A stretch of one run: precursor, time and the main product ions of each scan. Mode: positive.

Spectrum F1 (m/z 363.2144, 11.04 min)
327.346 100
309.330 62
345.344 61
267.256 29
297.284 23
291.311 19
281.282 16
269.309 14
121.113 12
249.256 9

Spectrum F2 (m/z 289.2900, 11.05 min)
106.099 100
88.095 26
270.331 20
107.087 8
271.320 8
89.083 3
102.125 2

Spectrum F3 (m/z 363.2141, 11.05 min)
327.306 100
309.312 59
345.265 57
267.257 27
297.295 22
291.284 16
281.275 14
269.280 13
121.117 12
249.249 9

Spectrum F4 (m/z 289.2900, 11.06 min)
106.132 100
88.117 27
271.334 18
107.104 12
102.123 4
89.116 4

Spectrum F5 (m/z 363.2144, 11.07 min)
327.324 100
345.342 67
309.325 65
267.282 29
297.315 24
291.286 19
281.298 17
269.275 16
121.142 13
241.240 10

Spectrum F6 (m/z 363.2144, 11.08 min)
327.295 100
345.322 62
309.289 61
267.260 29
297.300 23
291.289 19
269.287 16
281.283 16
121.107 12
241.214 9

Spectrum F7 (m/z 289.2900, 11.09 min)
106.139 100
271.326 31
107.106 8
226.281 3

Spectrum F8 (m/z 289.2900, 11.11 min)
106.121 100
88.109 38
102.125 19
107.111 7
89.096 4

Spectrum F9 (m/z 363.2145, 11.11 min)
327.317 100
309.317 62
345.345 60
267.310 26
297.320 20
291.276 18
281.299 15
269.323 15
121.128 11
241.243 8

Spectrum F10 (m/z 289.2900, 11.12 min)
270.377 100
106.137 56
271.364 27
88.134 20
102.158 11
244.359 7
107.133 6
89.129 2

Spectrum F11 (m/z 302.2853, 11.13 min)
201.136 100
285.206 71
132.086 48
202.145 41
183.129 22
246.253 18
104.096 17
173.143 13
228.191 10
240.244 8

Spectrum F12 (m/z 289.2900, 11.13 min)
270.340 100
106.101 58
271.336 39
88.085 22
102.113 11
107.114 8
89.097 3

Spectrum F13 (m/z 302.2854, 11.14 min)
201.165 100
132.116 64
285.283 53
202.160 41
183.159 21
104.082 19
246.282 15
173.153 14
131.133 13
228.186 11

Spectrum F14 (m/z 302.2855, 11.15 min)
201.155 100
132.110 78
285.263 49
202.177 42
104.108 26
183.163 22
246.273 18
131.115 18
228.250 13
173.157 12

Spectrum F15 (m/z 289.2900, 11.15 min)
270.359 100
106.151 53
271.346 21
88.157 20
102.166 11
244.328 6
107.139 4

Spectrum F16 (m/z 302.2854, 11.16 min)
201.191 100
132.115 81
285.255 42
202.161 41
104.096 29
131.121 20
183.152 20
246.279 16
173.124 13
158.161 11

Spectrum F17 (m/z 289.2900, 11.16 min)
202.217 100
119.148 64
189.191 63
257.143 49
229.178 41
204.190 38
203.170 25
201.239 20
259.127 19
145.124 18

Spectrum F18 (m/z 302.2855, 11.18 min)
201.176 100
132.108 76
202.161 39
285.269 37
104.102 24
131.128 18
183.174 18
246.273 15
173.120 12
158.132 11

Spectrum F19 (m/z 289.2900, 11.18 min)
106.100 100
271.326 25
107.108 6
226.267 3
89.114 2

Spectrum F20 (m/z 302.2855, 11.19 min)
201.160 100
132.126 83
202.167 42
285.253 37
104.105 29
183.144 24
131.134 23
173.162 13
158.165 13
103.095 11

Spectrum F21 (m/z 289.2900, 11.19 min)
271.339 100
107.139 20
226.277 14
272.041 2
257.220 2

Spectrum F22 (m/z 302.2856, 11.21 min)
201.143 100
132.097 81
202.148 41
285.264 36
104.095 31
183.147 23
131.109 19
246.241 17
173.101 15
158.128 11

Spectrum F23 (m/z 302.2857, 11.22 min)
201.128 100
132.089 86
202.129 43
104.093 31
285.263 30
183.121 26
131.129 22
158.132 16
246.283 16
173.143 14

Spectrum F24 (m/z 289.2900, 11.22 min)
107.117 100
227.281 14
257.220 8
174.195 4
260.952 4
201.257 4
229.250 3
246.234 2
274.290 2

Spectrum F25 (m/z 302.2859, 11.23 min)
201.170 100
132.110 84
202.152 43
104.109 30
285.283 28
183.159 21
131.105 20
246.295 18
173.135 13
158.166 12

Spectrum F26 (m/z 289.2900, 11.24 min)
103.118 100
201.246 75
257.051 54
202.235 50
243.242 43
227.252 33
229.208 30
268.306 21
274.309 20
177.028 19

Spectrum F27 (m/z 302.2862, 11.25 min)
201.145 100
132.092 87
202.131 40
104.099 29
285.224 23
183.119 22
131.106 20
246.262 17
173.130 15
158.141 13

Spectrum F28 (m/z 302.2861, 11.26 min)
201.155 100
132.103 85
202.162 42
104.098 30
285.209 22
183.110 21
131.106 21
246.269 17
173.092 13
158.138 12

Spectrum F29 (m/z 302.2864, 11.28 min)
201.156 100
132.093 91
202.151 43
104.094 33
183.166 22
131.125 20
285.266 19
246.293 17
173.165 15
158.154 14

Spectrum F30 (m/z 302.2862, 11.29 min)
201.146 100
132.125 88
202.136 44
104.112 31
183.138 21
131.137 20
246.242 17
285.249 16
173.135 13
158.167 12

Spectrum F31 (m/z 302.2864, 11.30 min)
201.176 100
132.131 96
202.156 40
104.108 35
131.140 23
183.169 22
158.192 14
285.317 14
103.135 13
173.154 13

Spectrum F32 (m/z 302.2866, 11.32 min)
132.107 100
201.159 94
202.138 41
104.081 34
131.119 28
183.134 22
158.156 17
246.254 16
103.046 14
176.196 12

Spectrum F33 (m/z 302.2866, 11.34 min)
132.115 100
201.167 86
202.156 40
104.104 33
131.133 29
183.171 21
158.133 16
103.119 15
246.260 14
176.172 13

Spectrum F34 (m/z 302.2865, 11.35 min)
132.063 100
201.133 74
104.084 34
202.119 32
131.133 28
183.135 18
158.147 16
103.086 14
176.132 13
246.218 11

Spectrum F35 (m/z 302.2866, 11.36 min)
132.096 100
201.142 74
202.149 35
104.094 33
131.120 26
183.149 17
158.142 17
103.090 13
246.256 13
176.150 13

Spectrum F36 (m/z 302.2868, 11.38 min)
132.088 100
201.155 84
202.141 39
104.096 37
284.334 36
131.146 24
183.142 19
246.248 19
158.136 15
103.094 14

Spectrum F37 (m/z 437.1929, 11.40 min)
303.210 100
407.215 10
419.261 9
377.240 5
405.253 5
259.127 3
243.165 3
391.280 3
304.172 2
409.226 2

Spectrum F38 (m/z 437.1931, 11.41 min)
303.236 100
407.292 10
419.339 9
405.135 5
377.242 4
304.249 3
243.108 3
259.247 3
391.314 3
420.325 2

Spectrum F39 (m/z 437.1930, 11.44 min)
303.209 100
419.271 11
407.279 10
377.250 4
405.262 4
304.193 4
243.155 3
259.131 3
420.359 2

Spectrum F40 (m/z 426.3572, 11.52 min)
367.339 100
283.270 42
297.307 37
269.256 36
255.266 31
311.327 28
241.215 18
157.087 15
163.190 13
227.220 12

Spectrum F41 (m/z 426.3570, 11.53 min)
367.346 100
283.269 43
297.295 34
269.263 31
311.337 30
255.218 27
241.207 19
157.058 15
149.163 13
227.183 11

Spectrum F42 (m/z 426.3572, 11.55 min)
367.363 100
265.335 54
283.290 40
247.312 36
269.244 31
297.312 31
255.244 30
311.319 30
241.188 16
157.078 12

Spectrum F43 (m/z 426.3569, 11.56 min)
367.370 100
283.261 41
297.297 37
311.304 32
269.230 28
255.203 27
241.183 17
157.071 13
227.157 12
325.332 11

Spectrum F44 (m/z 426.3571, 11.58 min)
367.373 100
283.251 39
297.261 32
311.321 30
269.266 28
255.223 27
241.213 15
157.072 15
227.197 12
358.440 11

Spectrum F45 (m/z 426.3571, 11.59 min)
367.369 100
265.316 52
283.290 38
247.296 35
297.317 31
269.252 30
311.290 30
255.209 25
241.206 18
358.436 16

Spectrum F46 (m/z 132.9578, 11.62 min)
88.976 100
101.040 100
105.108 33
91.074 8
88.081 6
90.101 3
119.059 2
100.111 2

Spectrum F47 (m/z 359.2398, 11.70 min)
299.047 100
341.328 70
327.310 63
313.322 29
185.103 27
315.298 17
303.170 14
167.139 8
296.986 7
331.214 7

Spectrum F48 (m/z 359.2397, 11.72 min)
299.073 100
327.287 69
185.088 35
315.324 27
313.305 24
303.206 22
331.360 11
247.080 10
323.267 9
285.357 9

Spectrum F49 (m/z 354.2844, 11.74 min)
175.138 100
337.380 25

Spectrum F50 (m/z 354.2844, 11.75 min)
103.112 100
175.134 88
337.333 23

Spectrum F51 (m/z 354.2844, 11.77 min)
103.134 100
175.140 83
337.349 19

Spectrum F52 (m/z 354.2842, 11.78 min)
103.134 100
175.129 81
337.364 22

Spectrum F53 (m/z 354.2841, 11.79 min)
103.141 100
175.127 85
337.327 20

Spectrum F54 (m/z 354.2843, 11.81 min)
103.110 100
175.087 83
337.291 21

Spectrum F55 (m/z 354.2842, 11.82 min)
103.133 100
175.133 88
337.366 21

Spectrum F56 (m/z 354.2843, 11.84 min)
103.118 100
175.083 87
337.314 19
336.389 3

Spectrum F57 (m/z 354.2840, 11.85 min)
103.108 100
175.114 81
337.315 20

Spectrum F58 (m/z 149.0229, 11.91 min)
117.018 100
121.115 100
119.056 24
122.143 8
131.106 7
105.123 5
145.057 5
85.082 4
133.104 3
112.130 3

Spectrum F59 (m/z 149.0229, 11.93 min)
117.002 100
121.060 96
119.009 17
93.115 13
131.116 7
81.099 6
79.078 3
113.130 2
103.105 2

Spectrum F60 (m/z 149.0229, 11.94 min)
117.042 100
121.081 98
93.113 23
119.096 17
131.080 5
130.105 3
122.051 3
105.068 3

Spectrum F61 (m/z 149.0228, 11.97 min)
121.124 100
116.969 100
119.071 21
131.133 9
122.120 9
85.050 7
135.135 6
132.092 5
145.056 4

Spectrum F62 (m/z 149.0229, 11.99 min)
117.003 100
121.058 66
93.062 24
118.956 22
122.071 7
144.971 5
131.107 5
85.056 5
134.847 3
105.127 3

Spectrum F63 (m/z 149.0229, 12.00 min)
117.079 100
121.064 80
118.915 26
107.092 21
93.074 9
130.167 6
129.068 5
132.109 4
85.038 3
67.089 2

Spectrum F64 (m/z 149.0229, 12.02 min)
121.059 100
117.021 99
118.962 24
93.108 16
131.140 9
135.054 4
85.050 3
130.165 3
132.044 3
122.136 2

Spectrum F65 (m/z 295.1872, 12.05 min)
232.866 100
277.261 50
183.047 34
263.240 14
265.126 9
251.064 6
233.893 6
264.256 6
249.073 4
218.968 4

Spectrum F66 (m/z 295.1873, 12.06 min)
232.870 100
183.024 49
277.272 41
263.251 14
265.171 8
251.068 6
280.274 5
259.301 4
250.304 4
223.109 4

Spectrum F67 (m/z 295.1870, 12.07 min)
232.849 100
183.077 68
277.242 37
263.286 12
250.914 11
264.966 7
249.209 6
280.332 5
264.267 4
276.241 4

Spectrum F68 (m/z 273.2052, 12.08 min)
161.120 100
143.077 73
241.143 16
129.084 6
255.223 4
111.031 3
215.185 3
230.204 3
228.189 2
245.213 2

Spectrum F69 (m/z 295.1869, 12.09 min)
183.058 100
232.882 97
277.318 44
265.222 11
251.063 10
264.253 7
233.812 6
218.905 5
267.191 4
280.265 4

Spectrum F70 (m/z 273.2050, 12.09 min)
161.088 100
143.096 78
241.179 16
129.059 7
255.264 4
111.127 4
229.139 2
160.169 2

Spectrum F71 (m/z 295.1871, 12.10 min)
183.118 100
232.856 99
277.254 32
263.198 16
265.200 8
233.920 7
252.080 6
251.141 4
280.222 4
253.142 3

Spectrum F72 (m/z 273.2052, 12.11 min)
161.051 100
143.055 68
241.187 14
129.058 8
111.041 3
255.310 3

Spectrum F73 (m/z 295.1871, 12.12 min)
183.065 100
232.898 85
277.283 24
265.264 10
249.141 6
219.040 6
259.298 5
280.305 5
251.022 4
252.151 4

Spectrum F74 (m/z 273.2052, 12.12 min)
161.055 100
143.081 82
241.131 17
129.124 7
255.112 3
228.256 2
229.180 2

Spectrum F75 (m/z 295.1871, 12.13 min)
232.901 100
183.045 84
277.319 22
263.287 11
251.087 8
264.244 8
233.928 6
265.211 5
252.272 5
223.092 5

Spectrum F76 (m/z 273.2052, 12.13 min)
161.037 100
143.057 75
241.168 16
129.068 7
111.151 3
215.203 2
255.195 2

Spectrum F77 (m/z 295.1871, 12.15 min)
183.045 100
232.890 96
277.331 26
265.215 15
263.325 14
251.149 7
237.236 6
239.227 5
219.095 5
233.991 5

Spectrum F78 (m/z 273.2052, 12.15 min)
161.064 100
143.061 74
241.208 15
129.071 6
111.083 3
230.191 3
255.248 3
227.270 2
228.191 2

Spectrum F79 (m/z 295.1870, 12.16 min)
232.910 100
183.060 76
277.336 19
265.218 12
263.292 11
251.058 7
233.848 6
266.982 5
237.175 5
218.863 3

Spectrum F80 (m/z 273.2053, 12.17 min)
161.078 100
143.068 74
241.206 16
129.133 6
111.049 4
230.223 3
255.283 3
215.181 3
228.208 2
229.175 2

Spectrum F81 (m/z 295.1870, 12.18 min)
232.950 100
183.102 73
263.279 12
265.220 11
251.033 7
252.214 6
266.900 5
237.264 4
223.268 4
219.029 4

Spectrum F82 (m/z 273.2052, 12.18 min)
161.072 100
143.064 76
241.122 17
129.114 8
255.193 4
111.062 4
231.170 2
228.248 2

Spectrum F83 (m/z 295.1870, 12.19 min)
232.882 100
182.995 51
277.274 22
251.197 8
265.213 8
233.849 6
254.164 4
238.291 4
252.235 4
280.326 3

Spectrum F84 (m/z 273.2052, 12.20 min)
161.032 100
143.013 69
241.165 16
129.033 7
111.006 3
229.153 3
230.178 3
228.140 2

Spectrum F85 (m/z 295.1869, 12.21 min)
232.925 100
183.078 44
277.261 17
263.103 13
265.155 10
233.953 6
264.276 5
251.136 5
219.002 4
267.137 3

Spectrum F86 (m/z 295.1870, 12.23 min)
232.915 100
183.050 42
277.303 19
263.292 12
265.173 9
233.882 8
218.984 7
250.991 5
267.255 5
250.242 4

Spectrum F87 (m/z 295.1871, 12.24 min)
232.882 100
183.043 39
277.266 16
263.215 13
233.941 6
265.124 6
264.319 5
218.867 5
251.142 4
266.293 3

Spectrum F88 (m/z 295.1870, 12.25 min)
232.897 100
183.052 41
263.231 15
265.142 8
251.069 7
234.020 7
218.916 4
266.252 4
280.252 3
262.067 3

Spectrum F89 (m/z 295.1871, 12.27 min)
232.909 100
183.098 31
277.311 17
265.287 9
263.290 8
233.980 6
250.778 6
267.290 4
280.322 4
279.300 3

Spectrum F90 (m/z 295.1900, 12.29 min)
232.880 100
183.063 24
277.321 14
263.293 8
265.224 8
250.975 6
233.899 6
252.144 4
250.316 4
280.262 3

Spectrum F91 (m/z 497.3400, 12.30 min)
478.732 100
185.194 5

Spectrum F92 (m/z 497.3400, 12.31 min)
478.674 100
185.139 5

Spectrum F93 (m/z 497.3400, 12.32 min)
478.672 100
479.431 36
185.096 4

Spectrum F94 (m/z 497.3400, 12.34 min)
184.102 100
479.405 66
185.081 8

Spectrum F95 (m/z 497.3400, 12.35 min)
184.090 100
479.389 73
185.080 8
480.047 4

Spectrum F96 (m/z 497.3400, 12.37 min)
478.674 100
479.435 29
185.092 3

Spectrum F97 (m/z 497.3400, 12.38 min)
184.113 100
479.394 74
185.081 8
480.101 3

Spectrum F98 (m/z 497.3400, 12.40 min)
478.673 100
184.150 30
479.406 26
185.104 3

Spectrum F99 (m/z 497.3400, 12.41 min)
184.120 100
479.418 82
185.091 8

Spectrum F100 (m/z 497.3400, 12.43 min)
479.331 100
185.084 9
479.964 5
258.164 2

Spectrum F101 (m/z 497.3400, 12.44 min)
478.676 100
479.436 27
185.128 2

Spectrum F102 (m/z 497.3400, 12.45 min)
478.654 100
184.141 30
479.432 27
185.097 2

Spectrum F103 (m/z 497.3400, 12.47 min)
478.663 100
479.398 32
185.099 3

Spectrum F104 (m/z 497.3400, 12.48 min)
478.579 100
479.374 25
184.060 25
185.076 2

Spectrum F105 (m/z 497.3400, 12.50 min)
184.083 100
479.367 64
185.042 8
480.010 4

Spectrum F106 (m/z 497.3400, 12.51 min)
184.092 100
479.392 95
185.104 8
480.000 6
258.272 2

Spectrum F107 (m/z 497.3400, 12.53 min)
184.087 100
479.409 71
185.071 8

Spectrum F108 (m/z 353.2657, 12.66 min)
336.386 100
335.366 84
292.964 70
323.111 58
309.172 42
325.196 41
319.372 33
321.385 32
308.319 25
310.290 22

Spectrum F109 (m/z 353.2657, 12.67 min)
325.251 100
293.046 92
307.255 81
336.340 80
322.994 65
335.278 59
321.248 56
320.378 38
297.355 30
251.314 24

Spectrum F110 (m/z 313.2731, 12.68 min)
257.295 100
239.254 41
123.136 27
281.339 20
137.154 15
221.245 10
151.174 8
165.172 7
125.167 7
103.126 5

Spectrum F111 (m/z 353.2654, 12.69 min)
335.402 100
323.055 68
293.002 55
320.395 54
309.108 50
308.357 37
325.171 36
311.136 28
321.248 23
281.353 23

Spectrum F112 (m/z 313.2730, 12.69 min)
95.112 100
109.148 94
239.267 93
123.143 63
281.271 48
137.146 35
97.134 33
221.261 21
151.165 20
125.137 18

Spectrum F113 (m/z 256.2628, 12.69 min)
102.140 100
116.151 44
130.168 21
172.220 19
186.217 18
158.187 17
100.133 10
121.133 6
238.282 5
225.191 5

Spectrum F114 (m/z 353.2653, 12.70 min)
336.411 100
309.076 74
311.323 41
293.001 37
321.259 34
310.157 29
338.681 29
283.325 27
323.126 25
333.386 24

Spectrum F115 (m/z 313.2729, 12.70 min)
257.323 100
95.120 44
239.266 43
109.118 35
123.155 31
281.287 19
137.138 15
221.195 10
151.166 10
125.129 8

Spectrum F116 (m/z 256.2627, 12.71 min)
116.146 100
130.169 46
172.147 36
144.123 36
158.189 35
200.233 26
214.259 19
83.119 14
226.241 11
114.129 10

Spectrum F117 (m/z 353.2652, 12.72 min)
335.347 100
325.236 79
293.064 73
322.884 59
309.318 48
321.385 43
336.363 28
295.222 24
308.241 21
296.191 17

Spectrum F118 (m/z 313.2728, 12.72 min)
257.305 100
239.232 40
109.136 38
95.106 38
123.109 25
281.293 19
137.133 16
97.123 13
151.150 10
221.230 10

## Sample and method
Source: Homo sapiens
Mass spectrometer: LTQ Orbitrap Velos (Thermo Scientific)
Material: maternal plasma
Title: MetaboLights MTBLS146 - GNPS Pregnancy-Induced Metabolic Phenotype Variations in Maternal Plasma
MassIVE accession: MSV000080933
